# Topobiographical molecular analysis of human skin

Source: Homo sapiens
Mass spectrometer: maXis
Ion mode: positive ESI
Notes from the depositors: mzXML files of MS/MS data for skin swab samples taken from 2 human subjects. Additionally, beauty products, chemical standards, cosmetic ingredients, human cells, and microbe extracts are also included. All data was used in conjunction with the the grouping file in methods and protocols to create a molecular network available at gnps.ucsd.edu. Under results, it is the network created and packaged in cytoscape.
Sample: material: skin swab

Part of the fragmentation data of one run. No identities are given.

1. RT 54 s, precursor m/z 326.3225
285.279 100.0% | 286.281 27.7% | 303.289 25.9% | 267.268 10.2% | 137.131 9.8% | 125.130 9.3% | 123.115 7.3% | 287.290 6.8% | 109.101 6.3% | 135.117 5.9% | 153.126 5.7% | 114.137 5.0% | 180.074 5.0% | 195.080 5.0% | 235.048 5.0% | 237.946 5.0% | 124.119 4.8% | 165.161 4.8%

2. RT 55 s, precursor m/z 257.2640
103.075 100.0% | 117.091 71.9% | 97.099 68.7% | 219.211 55.2% | 237.223 52.1% | 159.144 45.8% | 101.061 42.7% | 109.101 41.7% | 173.154 36.5% | 201.185 34.4% | 131.104 33.3% | 125.094 32.3% | 145.123 32.3% | 93.073 28.1% | 107.085 27.1% | 123.120 27.1% | 147.071 27.1% | 114.088 25.0%

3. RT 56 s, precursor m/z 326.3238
285.278 100.0% | 303.287 25.0% | 286.280 22.4% | 267.267 11.2% | 137.132 8.4% | 304.290 7.1% | 109.100 6.5% | 165.168 6.0% | 97.101 5.7% | 268.272 4.8% | 111.115 4.4% | 152.058 4.4% | 209.183 4.4% | 159.138 4.2%

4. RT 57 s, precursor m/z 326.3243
285.278 100.0% | 286.281 23.2% | 303.289 22.1% | 267.267 19.2% | 268.270 7.7% | 123.114 7.1% | 109.099 6.5% | 97.098 6.0% | 249.257 6.0% | 137.134 5.8% | 111.119 5.6% | 151.146 5.5% | 159.140 5.2% | 287.284 4.5% | 121.105 4.4% | 135.115 4.4% | 141.159 4.4% | 171.136 4.2%

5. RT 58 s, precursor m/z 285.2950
191.175 100.0% | 103.076 87.5% | 143.103 83.3% | 247.244 77.1% | 243.226 70.8% | 117.093 68.7% | 149.132 62.5% | 159.137 60.4% | 167.180 60.4% | 195.172 54.2% | 233.183 52.1% | 114.137 50.0% | 95.088 47.9% | 101.056 47.9% | 109.102 47.9% | 111.117 47.9% | 177.160 47.9% | 283.133 47.9%

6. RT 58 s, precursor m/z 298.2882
257.247 100.0% | 239.236 27.7% | 258.249 25.6% | 275.254 18.5% | 117.091 10.3% | 221.228 9.5% | 276.265 8.2% | 137.134 7.2% | 229.196 7.2% | 103.075 6.2% | 161.143 6.2% | 171.180 6.2% | 177.162 6.2% | 186.002 5.9% | 213.225 5.9% | 131.108 5.6% | 141.157 5.6% | 149.118 5.4%

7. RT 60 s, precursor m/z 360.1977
163.076 100.0% | 105.034 54.9% | 164.078 28.9% | 151.040 11.0% | 165.086 9.8% | 91.056 9.4% | 145.054 8.5% | 235.969 8.1% | 317.029 8.1%

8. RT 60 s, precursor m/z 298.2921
257.247 100.0% | 258.251 18.7% | 275.257 15.2% | 239.237 14.5% | 137.135 9.1% | 191.171 6.3% | 223.130 6.3% | 109.102 5.9% | 103.074 5.6% | 259.250 5.6% | 147.117 5.4% | 165.130 5.4% | 272.112 5.4% | 117.089 5.2% | 132.899 5.2% | 219.212 5.2% | 257.025 5.2% | 127.156 4.9%

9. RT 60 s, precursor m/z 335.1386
150.064 100.0% | 149.057 84.1% | 104.062 54.5% | 115.046 52.3% | 148.071 52.3% | 133.089 47.7% | 120.079 45.5% | 288.102 45.5% | 261.253 43.2%

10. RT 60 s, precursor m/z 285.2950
229.213 100.0% | 139.111 64.6% | 209.193 60.0% | 125.093 56.9% | 153.124 56.9% | 121.102 55.4% | 109.101 53.9% | 111.081 50.8% | 243.235 49.2% | 201.189 47.7% | 103.075 41.5% | 248.237 38.5% | 131.108 36.9% | 158.159 35.4% | 238.100 35.4% | 143.108 33.8% | 181.159 33.8% | 195.164 33.8%

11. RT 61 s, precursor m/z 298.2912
257.247 100.0% | 275.256 32.2% | 258.249 27.9% | 239.237 24.8% | 103.077 10.7% | 173.152 10.3% | 109.101 9.6% | 240.244 7.9% | 117.091 7.5% | 159.140 7.5% | 276.262 7.5% | 187.167 6.6% | 201.184 5.7% | 256.987 5.7% | 139.147 5.3% | 145.120 5.0% | 165.923 5.0% | 224.123 5.0%

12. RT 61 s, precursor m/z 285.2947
103.077 100.0% | 109.103 87.5% | 163.148 85.0% | 121.101 82.5% | 215.199 75.0% | 159.143 72.5% | 191.179 72.5% | 150.130 65.0% | 136.083 57.5% | 144.113 57.5% | 195.180 57.5% | 233.217 57.5% | 283.152 57.5% | 117.092 55.0% | 131.110 55.0% | 173.153 55.0% | 228.123 55.0% | 107.087 52.5%
